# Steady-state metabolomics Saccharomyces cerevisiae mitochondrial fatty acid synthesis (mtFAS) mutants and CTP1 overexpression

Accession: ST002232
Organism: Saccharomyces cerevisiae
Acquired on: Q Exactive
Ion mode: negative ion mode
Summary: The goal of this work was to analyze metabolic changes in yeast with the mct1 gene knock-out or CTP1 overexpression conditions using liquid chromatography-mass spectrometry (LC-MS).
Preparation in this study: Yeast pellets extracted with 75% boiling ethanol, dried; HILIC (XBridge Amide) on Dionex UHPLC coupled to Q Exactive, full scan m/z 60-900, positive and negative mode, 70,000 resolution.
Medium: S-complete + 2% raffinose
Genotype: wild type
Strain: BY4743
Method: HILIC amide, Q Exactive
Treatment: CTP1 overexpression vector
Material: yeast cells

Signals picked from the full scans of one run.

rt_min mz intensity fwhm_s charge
2.02 227.105 3.8e6 3 -
2.02 187.074 3.8e6 2 -
2.02 224.094 3.6e6 3 -
2.02 199.063 3.6e6 3 -
2.02 162.079 3.3e6 5 -
2.02 266.116 3.2e6 2 -
2.02 135.068 3.1e6 5 -
2.02 204.089 3.0e6 1 -
2.02 172.143 3.0e6 3 -
2.02 243.100 2.9e6 3 -
2.02 170.072 2.7e6 3 -
2.02 176.083 2.6e6 3 -
2.02 213.078 2.6e6 3 -
2.02 177.042 2.2e6 2 -
2.03 203.094 2.7e6 6 -
2.03 165.078 2.6e6 6 -
2.03 174.042 2.5e6 7 -
2.03 176.047 2.3e6 5 -
2.04 293.212 3.1e6 4 -
2.04 370.083 2.5e6 3 -
2.04 389.291 2.2e6 4 -
2.04 274.075 8.0e6 4 1
2.04 241.181 5.4e6 4 -
2.04 186.079 1.6e7 3 1
2.04 116.026 1.5e7 4 1
2.04 146.036 1.5e7 3 -
2.04 148.052 1.4e7 4 -
2.04 225.089 1.3e7 3 -
2.04 213.089 1.1e7 3 -
2.04 183.068 1.1e7 3 -
2.04 184.063 1.0e7 3 1
2.04 175.063 1.0e7 4 -
2.04 155.037 9.8e6 1 -
2.04 173.047 9.6e6 4 -
2.04 146.073 8.7e6 11 -
2.04 196.063 8.6e6 3 -
2.04 237.089 8.1e6 1 -
2.04 169.052 7.8e6 3 -
2.04 182.047 7.5e6 1 -
2.04 161.083 7.4e6 5 -
2.04 143.037 7.2e6 2 -
2.04 120.021 7.1e6 4 -
2.04 149.047 7.1e6 4 -
2.04 147.031 6.8e6 4 -
2.04 160.052 6.8e6 4 -
2.04 211.074 6.2e6 3 -
2.04 159.031 6.2e6 3 -
2.04 189.078 6.2e6 3 1
2.04 170.047 6.0e6 3 -
2.04 214.073 5.9e6 3 -
2.04 107.038 5.1e6 4 -
2.04 141.021 5.0e6 4 -
2.04 174.079 4.8e6 5 -
2.04 104.026 4.7e6 1 -
2.04 200.058 4.6e6 3 -
2.04 158.036 4.3e6 3 -
2.04 130.046 3.8e6 3 -
2.04 195.068 3.7e6 4 -
2.04 264.100 3.6e6 1 -
2.04 185.047 3.5e6 4 -
2.04 172.052 3.3e6 2 -
2.04 251.105 3.2e6 3 -
2.04 197.083 3.2e6 4 -
2.04 148.063 3.2e6 7 -
2.04 222.078 3.1e6 3 -
2.04 102.010 2.9e6 3 -
2.04 144.021 2.9e6 3 -
2.04 230.104 2.8e6 3 -
2.04 240.089 2.7e6 1 -
2.04 201.089 2.7e6 3 -
2.04 238.085 2.7e6 3 -
2.04 191.094 2.6e6 3 -
2.04 249.089 2.5e6 3 -
2.04 212.058 2.5e6 3 -
2.04 124.015 2.4e6 4 -
2.04 208.063 2.3e6 3 -
2.04 186.042 2.3e6 3 -
2.05 134.895 6.0e6 3 -
2.05 178.844 3.5e6 1 -
2.05 180.842 3.4e6 2 -
2.05 129.034 2.4e6 4 -
2.05 144.046 5.6e6 1 -
2.05 230.085 3.8e6 4 -
2.05 253.144 2.9e6 3 -
2.06 629.169 7.6e6 4 1
2.06 273.234 5.8e6 3 -
2.06 509.288 4.2e6 3 -
2.06 376.225 3.2e6 3 -
2.06 108.021 4.5e6 4 -
2.07 93.010 9.7e6 4 -
2.07 82.041 6.6e6 3 -
2.07 82.030 6.2e6 1 -
2.08 315.100 1.6e7 3 1
2.08 187.134 1.1e7 3 1
2.08 257.212 1.1e7 2 1
2.08 157.124 9.8e6 3 -
2.08 144.046 6.7e6 2 -
2.08 209.155 6.3e6 3 -
2.08 564.192 5.1e6 4 1
2.08 428.325 4.2e6 3 -
2.08 339.145 3.9e6 4 -
2.08 431.258 3.9e6 2 1
2.08 184.044 3.3e6 5 -
2.08 291.044 3.0e6 4 -
2.08 186.056 2.8e6 3 -
2.08 297.161 2.7e6 3 -
2.08 399.194 2.5e6 3 -
2.08 259.191 2.5e6 3 -
2.08 277.122 2.4e6 3 -
2.08 227.165 2.2e6 2 -
2.08 283.191 3.4e6 3 -
2.08 269.078 3.4e6 1 -
2.08 579.085 3.2e6 1 -
2.08 134.895 1.5e7 1 -
2.08 180.842 7.1e6 1 -
2.08 178.844 6.4e6 1 -
2.08 135.971 2.8e6 1 -
2.08 126.905 2.3e6 1 -
2.09 427.321 1.4e7 3 -
2.09 481.257 4.4e6 3 1
2.10 313.238 1.6e7 4 1
2.10 243.196 1.3e7 3 1
2.10 143.108 7.8e6 3 -
2.10 213.150 4.8e6 4 -
2.10 483.273 4.1e6 3 1
2.10 582.270 4.1e6 3 1
2.10 265.181 2.6e6 3 -
2.11 198.079 1.6e7 1 1
2.11 225.089 1.4e7 1 -
2.11 155.037 1.3e7 1 -
2.11 89.015 1.3e7 1 -
2.11 107.025 1.2e7 1 -
2.11 196.063 1.1e7 1 -
2.11 147.031 9.9e6 1 -
2.11 169.052 9.8e6 1 -
2.11 119.025 9.7e6 1 -
2.11 187.063 9.0e6 2 -
2.11 143.036 8.8e6 1 -
2.11 142.041 8.8e6 1 -
2.11 158.047 8.6e6 1 -
2.11 182.047 8.1e6 1 -
2.11 120.021 8.0e6 1 -
2.11 159.031 7.6e6 1 -
2.11 170.047 7.1e6 1 -
2.11 82.041 7.0e6 2 -
2.11 177.078 6.9e6 2 -
2.11 117.021 6.6e6 1 -
2.11 223.074 6.5e6 1 -
2.11 82.030 6.3e6 2 -
2.11 188.058 6.3e6 1 -
2.11 108.021 6.0e6 1 -
2.11 200.058 5.6e6 1 -
2.11 141.021 5.2e6 1 -
2.11 205.073 5.0e6 3 -
2.11 199.074 5.0e6 1 -
2.11 181.052 5.0e6 1 -
2.11 104.026 4.6e6 1 -
2.11 135.031 4.1e6 8 -
2.11 238.085 3.8e6 1 -
2.11 222.078 3.6e6 1 -
2.11 146.047 3.6e6 1 -
2.11 229.084 3.4e6 1 -
2.11 249.089 3.4e6 1 -
2.11 117.046 2.9e6 8 -
2.11 198.042 2.8e6 2 -
2.11 162.031 2.7e6 2 -
2.11 77.014 2.6e6 2 -
2.11 227.069 2.3e6 2 -
2.11 97.005 2.2e6 2 -
2.11 433.307 8.4e6 2 1
2.11 165.056 4.0e6 5 -
2.11 211.098 3.8e6 2 -
2.11 167.108 2.7e6 2 -
2.11 580.187 2.4e6 3 1
2.12 459.311 3.7e6 3 1
2.12 183.093 2.2e6 2 -
2.12 285.207 9.0e6 3 1
2.12 235.088 6.6e6 2 -
2.12 457.332 5.6e6 3 1
2.12 443.171 4.4e6 3 -
2.12 215.165 3.4e6 3 -
2.12 805.487 2.8e6 3 1
2.12 337.123 2.7e6 2 1
2.12 229.181 2.3e6 3 -
2.12 199.134 2.3e6 4 -
2.12 753.455 2.3e6 4 -
2.12 361.106 2.2e6 3 -
2.13 275.069 7.1e6 4 -
2.13 119.062 3.6e6 11 -
2.14 723.409 7.3e6 3 1
2.14 445.187 4.5e6 1 -
2.14 355.140 3.1e6 1 -
2.14 697.393 3.1e6 3 1
2.14 329.233 3.0e6 3 -
2.14 167.062 2.9e6 1 -
2.14 355.176 2.8e6 3 -
2.14 225.008 2.5e6 3 -
2.14 171.103 2.5e6 3 -
2.14 604.398 2.5e6 4 1
2.14 353.160 2.4e6 3 -
2.14 706.466 2.4e6 2 -
2.14 336.045 2.3e6 3 -
2.15 725.425 1.6e7 3 1
2.15 506.325 1.6e7 2 1
2.15 788.545 4.2e6 2 1
2.15 303.138 3.6e6 3 -
2.15 771.529 3.4e6 4 1
2.15 730.467 2.6e6 3 1
2.15 807.502 2.6e6 4 1
2.15 686.477 2.6e6 3 1
2.15 751.440 2.4e6 3 -
2.15 492.309 2.2e6 2 -
2.15 105.046 1.5e7 6 -
2.15 150.067 1.0e7 2 -
2.15 82.030 6.4e6 1 -
2.15 97.041 5.0e6 2 -
2.15 135.057 4.6e6 2 -
2.15 174.067 3.7e6 4 -
2.15 147.057 2.2e6 1 -
2.16 523.287 1.3e7 3 1
2.16 464.278 6.6e6 4 1
2.16 496.268 5.0e6 2 1
2.16 648.388 2.3e6 3 -
2.16 570.276 9.7e6 4 -
2.16 566.346 7.0e6 2 1
2.16 435.251 4.8e6 2 1
2.16 554.346 4.0e6 1 1
2.16 452.279 2.4e6 8 -
2.19 109.041 1.6e7 2 -
2.19 407.220 1.3e7 7 1
2.19 83.025 1.0e7 1 -
2.19 590.277 8.5e6 2 1
2.19 82.030 3.9e6 2 -
2.19 537.330 3.6e6 2 1
2.19 558.331 3.9e6 5 -
2.20 466.257 5.2e6 1 -
2.21 110.976 2.3e6 3 -
2.21 340.140 1.6e7 6 -
2.21 333.111 9.7e6 2 1
2.21 275.069 6.7e6 2 -
2.21 397.059 3.3e6 1 -
2.21 345.051 3.2e6 2 -
2.22 943.579 5.6e6 1 1
2.22 554.309 5.5e6 3 1
2.22 519.320 4.7e6 5 1
2.22 528.286 4.3e6 4 1
2.22 543.257 3.0e6 6 -
2.22 424.247 4.5e6 6 1
2.22 341.143 3.5e6 2 -
2.22 110.976 3.1e6 2 -
2.22 81.046 2.6e6 1 -
2.25 83.025 1.3e7 3 -
2.25 526.315 4.6e6 3 1
2.25 113.025 2.2e6 6 -
2.25 509.299 5.3e6 4 1
2.25 71.014 2.6e6 7 -
2.26 110.976 3.1e6 2 -
2.26 143.037 2.4e6 3 -
2.27 241.073 3.4e6 15 -
2.27 343.139 1.3e7 8 1
2.27 357.155 1.2e7 3 1
2.27 273.089 8.6e6 10 1
2.27 101.025 6.9e6 8 -
2.27 396.215 2.5e6 10 -
2.28 333.111 6.8e6 2 -
2.28 134.895 4.4e6 3 -
2.28 85.029 3.1e6 7 -
2.29 82.030 5.3e6 4 -
2.29 82.041 3.6e6 5 -
2.30 89.016 3.7e6 2 -
2.32 141.021 2.6e6 4 -
2.32 333.111 1.1e7 1 -
2.32 335.108 3.5e6 1 -
2.32 275.069 2.4e6 3 -
2.33 134.895 8.0e6 2 -
2.34 82.041 5.9e6 3 -
2.34 81.046 4.6e6 4 -
2.34 158.036 3.3e6 4 -
2.34 176.083 2.8e6 5 -
2.34 165.078 2.4e6 3 -
2.34 124.052 1.6e7 4 -
2.34 90.010 1.3e7 5 -
2.34 150.067 1.3e7 4 1
2.34 136.052 1.1e7 4 -
2.34 123.057 1.0e7 4 -
2.34 89.015 9.8e6 3 -
2.34 146.036 9.5e6 4 1
2.34 162.067 8.4e6 5 1
2.34 121.041 7.3e6 8 -
2.34 82.030 6.8e6 3 -
2.34 97.041 6.3e6 8 -
2.34 108.057 5.6e6 7 -
2.34 205.073 5.5e6 3 -
2.34 138.067 4.8e6 4 -
2.34 120.021 4.7e6 4 -
2.34 143.037 4.7e6 4 -
2.34 117.021 3.1e6 5 -
2.34 107.038 2.9e6 1 -
2.34 99.020 2.4e6 1 -
2.34 190.062 2.3e6 6 -
2.37 81.046 4.4e6 2 -
2.38 117.046 3.8e6 4 -
2.38 132.061 3.1e6 9 -
2.38 178.062 3.0e6 6 -
2.39 89.016 2.3e6 2 -
2.39 146.073 1.2e7 11 -
2.39 82.030 8.2e6 2 -
2.39 82.041 7.2e6 3 -
2.39 119.062 5.7e6 6 -
2.39 81.046 4.9e6 2 -
2.39 164.083 2.9e6 4 -
2.40 198.079 1.4e7 3 1
2.40 175.063 1.2e7 3 -
2.40 183.068 1.1e7 3 -
2.40 156.057 1.1e7 7 1
2.40 173.083 1.0e7 7 -
2.40 187.063 9.2e6 4 1
2.40 169.052 9.1e6 3 -
2.40 142.041 8.7e6 9 -
2.40 134.895 8.7e6 1 -
2.40 189.078 8.6e6 4 -
2.40 185.083 8.4e6 7 -
2.40 200.094 8.1e6 4 1
2.40 160.052 8.1e6 4 -
2.40 115.030 7.4e6 8 -
2.40 177.078 7.3e6 7 -
2.40 158.073 5.6e6 6 -
2.40 216.089 5.6e6 4 -
2.40 201.078 5.5e6 4 -
2.40 174.067 4.9e6 7 -
2.40 228.089 4.7e6 3 -
2.40 134.073 4.4e6 6 -
2.40 224.094 4.2e6 3 -
2.40 203.094 3.6e6 2 -
2.40 197.083 3.6e6 4 -
2.40 204.089 3.3e6 3 -
2.40 249.089 3.2e6 2 -
2.40 222.078 3.1e6 3 -
2.40 170.072 3.0e6 8 -
2.40 191.094 3.0e6 4 -
2.40 129.046 2.9e6 4 -
2.40 213.078 2.8e6 4 -
2.40 136.892 2.7e6 2 -
2.40 230.105 2.7e6 4 -
2.40 240.089 2.5e6 3 -
2.40 129.034 2.5e6 6 -
2.40 218.105 2.4e6 4 -
2.40 250.085 2.4e6 2 -
2.40 166.062 2.3e6 13 -
2.40 215.094 2.3e6 2 -
2.40 214.110 2.2e6 6 -
2.41 255.233 3.7e6 3 -
2.42 107.025 1.1e7 8 -
2.42 82.030 7.1e6 1 -
2.42 82.041 6.3e6 1 -
2.42 119.049 2.5e6 6 -
2.43 133.060 3.3e6 4 -
2.43 271.228 3.1e6 11 -
2.45 210.078 8.5e6 2 -
2.45 133.041 8.0e6 8 -
2.45 82.041 6.1e6 2 -
2.45 243.100 3.5e6 2 -
2.45 195.068 3.3e6 8 -
2.45 199.063 3.0e6 5 -
2.45 242.105 2.2e6 2 -
2.45 96.057 7.7e6 6 -
2.45 188.094 5.5e6 3 -
2.45 135.068 4.0e6 2 -
2.45 172.071 3.4e6 2 -
2.45 176.047 2.9e6 3 -
2.46 81.046 3.3e6 4 -
2.46 134.895 1.7e7 2 -
2.46 136.892 5.0e6 2 -
2.46 238.085 5.0e6 2 -
2.46 279.111 3.8e6 2 -
2.46 250.084 3.7e6 2 -
2.46 226.073 3.2e6 5 -
2.46 305.127 2.7e6 2 -
2.46 262.084 2.2e6 2 -
2.47 89.015 1.3e7 5 1
2.47 196.063 1.0e7 2 -
2.47 143.036 9.8e6 3 1
2.47 182.047 9.2e6 2 -
2.47 173.047 8.8e6 5 1
2.47 119.025 7.5e6 4 -
2.47 117.021 7.2e6 3 -
2.47 144.020 4.0e6 4 -
2.47 255.100 3.1e6 4 -
2.47 102.010 2.9e6 3 -
2.47 124.015 2.6e6 6 -
2.47 82.030 4.2e6 1 -
2.47 97.005 4.1e6 2 -
2.48 158.047 1.2e7 3 -
2.48 159.031 8.7e6 3 -
2.48 141.021 8.2e6 2 -
2.48 149.047 7.1e6 6 -
2.48 150.067 5.0e6 1 -
2.48 132.021 4.0e6 3 -
2.48 190.073 3.7e6 9 -
2.48 197.058 3.4e6 1 -
